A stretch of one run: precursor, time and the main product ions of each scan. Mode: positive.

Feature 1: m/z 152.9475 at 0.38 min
#m/z|I(rel)
130.9819|100
111.0442|17
116.9662|15
113.9637|13
125.0599|12
129.9863|8
131.9740|7
72.9374|4
107.0492|4
128.9863|4
107.0857|3
93.0699|3
130.0170|3
109.0647|3
110.0600|3
95.0491|2
81.0701|2
93.0335|2
111.9683|2
135.0806|2
65.0390|2
79.0544|2

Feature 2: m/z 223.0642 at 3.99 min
#m/z|I(rel)
159.9695|100
141.9587|85
113.9639|83
200.9727|58
176.9810|58
199.9971|57
155.9748|56
131.9743|42
177.9563|38
160.9876|33
223.0630|29
125.0710|21
119.9604|19
101.9497|18
174.9931|18
156.9824|18
132.9588|8
124.0872|7
137.9722|7
200.9964|7
149.0235|7
137.9630|6
112.9665|4
119.0489|4
90.9480|4
58.0658|4
68.0447|4
57.0704|4
63.9841|4

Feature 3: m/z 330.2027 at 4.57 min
#m/z|I(rel)
98.9844|100
207.1244|30
124.0873|22
165.1137|18
176.9895|11
174.9918|7
148.0871|4
171.0149|4
239.1139|3
166.0976|3
116.9954|3
83.0607|2
90.9768|2
224.0496|2

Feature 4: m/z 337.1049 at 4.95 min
#m/z|I(rel)
337.1047|100
299.0606|3
57.0341|3
87.0439|3
59.0497|2
83.9860|2

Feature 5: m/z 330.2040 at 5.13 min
#m/z|I(rel)
207.1243|100
124.0871|71
165.1138|61
289.1532|26
166.0976|24
208.1270|17
171.0141|14
148.0872|14
98.9841|13
166.1168|11
83.0607|6
314.0838|4
125.0711|4
311.3146|3
106.0870|3
95.0858|3
67.0548|3
307.3313|3
68.0433|3
121.0603|2
79.0764|2

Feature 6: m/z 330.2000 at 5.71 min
#m/z|I(rel)
207.1242|100
124.0870|64
165.1138|52
166.0974|20
208.1280|14
148.0871|9
83.0605|8
166.1174|3
125.0714|3
125.0907|3
171.0142|3
230.1393|2

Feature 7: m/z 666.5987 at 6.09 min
#m/z|I(rel)
171.0141|100
155.0191|22
391.3062|15
87.0442|13
172.0141|11
153.0034|11
643.5844|6
392.3094|6
644.5925|5
407.3007|5
59.0496|5
173.0115|4
194.0300|3
156.0185|2

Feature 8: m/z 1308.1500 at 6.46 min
#m/z|I(rel)
665.5701|100
666.5725|42
101.0711|12
667.5650|11
669.7604|4
591.4433|3
260.1687|3
840.3808|3
159.9779|3
186.0687|3
59.0607|3
74.9666|3

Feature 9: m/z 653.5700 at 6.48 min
#m/z|I(rel)
185.0296|100
171.0142|75
653.5742|60
169.0345|23
153.0038|9
186.0307|8
155.0191|8
64.9779|7
59.0498|6
167.0183|6
511.2281|6
407.2981|5
138.1203|5
107.1030|4
87.0439|4
172.0613|4
70.0468|4
60.0764|4

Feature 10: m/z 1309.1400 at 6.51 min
#m/z|I(rel)
665.5697|100
666.5725|80
667.5754|27
1303.1290|5
87.0442|4
266.8767|4
133.0819|4
120.9983|3
77.0905|3

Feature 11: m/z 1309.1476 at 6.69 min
#m/z|I(rel)
665.5698|100
666.5738|79
667.5759|32
87.0443|7
1168.6514|6
1152.4081|5
702.5534|5
189.8465|5
154.0336|4
87.0552|3

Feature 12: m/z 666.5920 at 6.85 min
#m/z|I(rel)
171.0141|100
155.0191|21
391.3062|18
87.0442|14
172.0137|11
153.0036|10
643.5879|6
392.3085|6
644.5903|5
407.3000|5
59.0497|5
173.0111|3
447.3460|2
194.0297|2

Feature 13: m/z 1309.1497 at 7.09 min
#m/z|I(rel)
665.5703|100
666.5734|76
667.5746|24
665.4653|6
383.0575|4
1135.7266|4
319.3379|4
1080.2334|4
202.0217|3
147.9800|3
64.9779|3
93.1218|3
86.8676|3
51.9899|2

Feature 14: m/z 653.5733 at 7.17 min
#m/z|I(rel)
185.0297|100
653.5711|93
171.0142|61
169.0349|26
587.5490|13
155.0181|11
186.0298|7
167.0193|6
64.9778|5
172.0137|4
447.3488|4
578.0433|4
398.9435|3
59.0608|3
152.1617|3

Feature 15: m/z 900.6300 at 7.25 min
#m/z|I(rel)
433.2986|100
229.0014|48
434.2997|38
147.1203|27
281.1046|15
267.0900|14
247.0116|13
325.0780|13
214.9869|13
213.0072|12
230.0021|12
91.0575|12
254.9629|12
87.0443|7
283.0833|7
197.0109|6
435.2980|6
297.1010|6
307.2117|5
493.2686|5
299.0810|5
579.3779|5
447.3491|4
240.9822|4
105.0730|4
409.1722|4
268.9778|4
495.2746|4
509.2967|4
254.9989|4
726.8920|4
206.1625|4
796.8285|4
211.7792|4
412.3630|3
202.1679|3

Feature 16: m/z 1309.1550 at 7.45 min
#m/z|I(rel)
665.5699|100
666.5734|86
667.5752|22
87.0442|5
84.0187|4
101.0709|4
182.9284|3
95.8840|3
53.9818|2

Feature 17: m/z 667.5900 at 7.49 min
#m/z|I(rel)
171.0141|100
155.0191|21
172.0138|16
391.3060|12
87.0443|11
153.0038|10
173.0103|10
644.5912|7
392.3073|7
59.0497|5
156.0194|4
643.5872|4
393.3065|4
407.3012|3
447.3472|3
408.3041|2

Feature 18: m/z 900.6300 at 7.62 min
#m/z|I(rel)
433.2984|100
229.0016|49
434.3009|43
147.1197|23
214.9852|19
254.9631|18
91.0574|16
281.1052|16
267.0907|14
247.0128|14
213.0068|14
232.9975|13
325.0778|13
283.0837|10
230.0037|10
87.0440|6
435.2972|6
197.0118|5
510.2959|5
274.9891|5
240.9845|5
254.9993|5
409.1714|4
297.0984|4
105.0731|4
447.3473|4
339.0916|4
496.6634|3
493.2596|3
248.9897|3
232.2160|3
231.2141|3
217.1982|3
203.1919|3
230.9827|3
256.0003|3

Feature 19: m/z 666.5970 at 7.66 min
#m/z|I(rel)
171.0141|100
155.0192|19
391.3062|13
172.0139|11
153.0035|10
643.5875|7
87.0442|7
392.3081|5
644.5865|4
173.0116|4
407.3025|3
59.0497|3
156.0197|3
101.0710|2

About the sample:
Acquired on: Q Exactive
Run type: blank
Method: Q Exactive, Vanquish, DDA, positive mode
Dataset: cyclic peptide 94NPD2 - positive mode
Tags: gnps
